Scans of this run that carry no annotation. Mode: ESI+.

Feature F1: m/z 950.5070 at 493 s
184.0740 : 100.00
86.0973 : 25.59
950.5080 : 25.27
125.0004 : 10.69
185.0776 : 7.52
198.0893 : 4.66

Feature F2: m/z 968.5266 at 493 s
184.0741 : 100.00
86.0973 : 21.41
125.0003 : 16.32
968.5189 : 8.48
185.0773 : 6.02
91.9303 : 5.37
932.5359 : 3.36

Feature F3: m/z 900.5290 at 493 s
184.0741 : 100.00
86.0974 : 20.34
900.5256 : 11.22
125.0003 : 10.35
91.9282 : 5.27
91.9345 : 3.24

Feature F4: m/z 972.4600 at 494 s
184.0741 : 100.00
86.0973 : 24.68
972.4731 : 13.05
125.0004 : 12.32
185.0767 : 4.90
91.9329 : 4.07

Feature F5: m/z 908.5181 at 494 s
184.0739 : 100.00
86.0973 : 22.91
125.0005 : 12.40
908.5184 : 12.05
185.0776 : 5.61

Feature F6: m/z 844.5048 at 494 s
184.0740 : 100.00
86.0973 : 24.93
844.5032 : 17.15
125.0005 : 12.41
60.0818 : 4.26
185.0773 : 3.47

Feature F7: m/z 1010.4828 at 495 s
184.0741 : 100.00
86.0974 : 21.47
125.0005 : 14.99
1010.4863 : 9.44
185.0779 : 4.32
91.9302 : 3.05

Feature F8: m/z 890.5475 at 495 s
184.0741 : 100.00
86.0973 : 20.63
890.5499 : 12.27
125.0004 : 10.63
91.9321 : 4.84
185.0775 : 3.39

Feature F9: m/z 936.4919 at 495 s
184.0741 : 100.00
86.0973 : 24.56
936.4952 : 16.47
125.0003 : 12.38
185.0774 : 4.84

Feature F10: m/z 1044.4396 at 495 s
184.0741 : 100.00
86.0973 : 24.00
1044.4489 : 21.47
125.0003 : 13.56
185.0782 : 5.06
1008.4662 : 4.37

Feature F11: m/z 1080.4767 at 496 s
184.0741 : 100.00
86.0973 : 25.20
1080.4768 : 18.77
125.0004 : 17.38
185.0779 : 8.28
98.9847 : 3.49
91.9298 : 3.03

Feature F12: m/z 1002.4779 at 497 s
184.0740 : 100.00
86.0973 : 25.20
1002.4786 : 18.05
125.0004 : 13.60
185.0770 : 6.27
91.9317 : 5.23

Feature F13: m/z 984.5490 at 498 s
184.0740 : 100.00
86.0973 : 20.52
984.5511 : 15.32
125.0004 : 12.81
185.0775 : 5.74

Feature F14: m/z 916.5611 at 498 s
184.0741 : 100.00
86.0973 : 18.87
125.0004 : 11.08
916.5710 : 7.39
185.0779 : 5.14

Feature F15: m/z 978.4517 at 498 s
184.0741 : 100.00
86.0973 : 26.22
978.4480 : 12.76
125.0005 : 11.87
91.9302 : 7.14
185.0770 : 6.13
942.4748 : 3.22

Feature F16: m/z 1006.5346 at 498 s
184.0741 : 100.00
86.0973 : 26.00
125.0005 : 13.81
185.0771 : 5.72
713.5347 : 5.40
98.9849 : 3.52
71.0738 : 3.06

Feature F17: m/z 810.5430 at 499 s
184.0740 : 100.00
86.0973 : 18.49
810.5416 : 10.31
125.0005 : 8.47
185.0775 : 3.30

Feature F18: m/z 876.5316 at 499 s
184.0741 : 100.00
86.0973 : 16.03
876.5316 : 12.66
125.0004 : 8.08
185.0778 : 3.85
91.9296 : 3.06

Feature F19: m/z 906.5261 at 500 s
184.0740 : 100.00
86.0973 : 24.66
125.0005 : 12.10
185.0774 : 3.94

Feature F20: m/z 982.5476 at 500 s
184.0740 : 100.00
86.0973 : 21.17
982.5550 : 14.70
125.0004 : 11.91
185.0777 : 3.98

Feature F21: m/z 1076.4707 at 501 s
184.0740 : 100.00
86.0973 : 24.82
1076.4740 : 16.87
125.0004 : 15.03
1040.4994 : 4.14
185.0779 : 3.85

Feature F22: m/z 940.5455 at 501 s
184.0740 : 100.00
86.0973 : 21.06
125.0004 : 12.01
185.0777 : 6.43
940.5431 : 4.39

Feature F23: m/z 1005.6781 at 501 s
184.0741 : 100.00
86.0973 : 30.69
125.0004 : 12.90
713.5317 : 10.13
146.9822 : 5.51
714.5397 : 3.98
185.0765 : 3.18
71.0737 : 3.05
947.4472 : 3.01

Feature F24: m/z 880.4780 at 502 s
184.0740 : 100.00
86.0973 : 18.84
125.0004 : 11.61
880.4778 : 8.14
185.0776 : 4.56

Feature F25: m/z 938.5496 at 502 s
184.0741 : 100.00
86.0973 : 21.84
125.0005 : 11.69
938.5502 : 11.12
185.0775 : 4.68
902.5740 : 3.71

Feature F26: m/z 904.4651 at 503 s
184.0741 : 100.00
86.0973 : 26.95
146.9823 : 13.39
611.4686 : 11.76
125.0003 : 10.77
612.4692 : 6.84
185.0772 : 5.99
845.3840 : 3.65
71.0738 : 3.09

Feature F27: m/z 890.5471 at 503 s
184.0740 : 100.00
86.0973 : 19.52
890.5491 : 13.28
125.0004 : 10.25
185.0775 : 3.78

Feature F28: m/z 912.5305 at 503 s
184.0741 : 100.00
657.5092 : 38.55
86.0973 : 37.99
912.5282 : 27.76
146.9823 : 16.75
658.5103 : 13.39
125.0001 : 9.88
853.4578 : 6.52
91.9300 : 5.82
71.0739 : 4.95
185.0784 : 4.60
95.0863 : 3.87

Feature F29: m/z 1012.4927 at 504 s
184.0740 : 100.00
86.0973 : 20.25
125.0004 : 12.50
1012.4954 : 10.83
185.0774 : 6.41
976.5157 : 3.25

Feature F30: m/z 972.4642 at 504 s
184.0741 : 100.00
86.0973 : 21.77
125.0004 : 13.15
972.4658 : 10.42
185.0777 : 5.33

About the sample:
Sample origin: Homo sapiens
Acquired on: Q-Exactive
Preparation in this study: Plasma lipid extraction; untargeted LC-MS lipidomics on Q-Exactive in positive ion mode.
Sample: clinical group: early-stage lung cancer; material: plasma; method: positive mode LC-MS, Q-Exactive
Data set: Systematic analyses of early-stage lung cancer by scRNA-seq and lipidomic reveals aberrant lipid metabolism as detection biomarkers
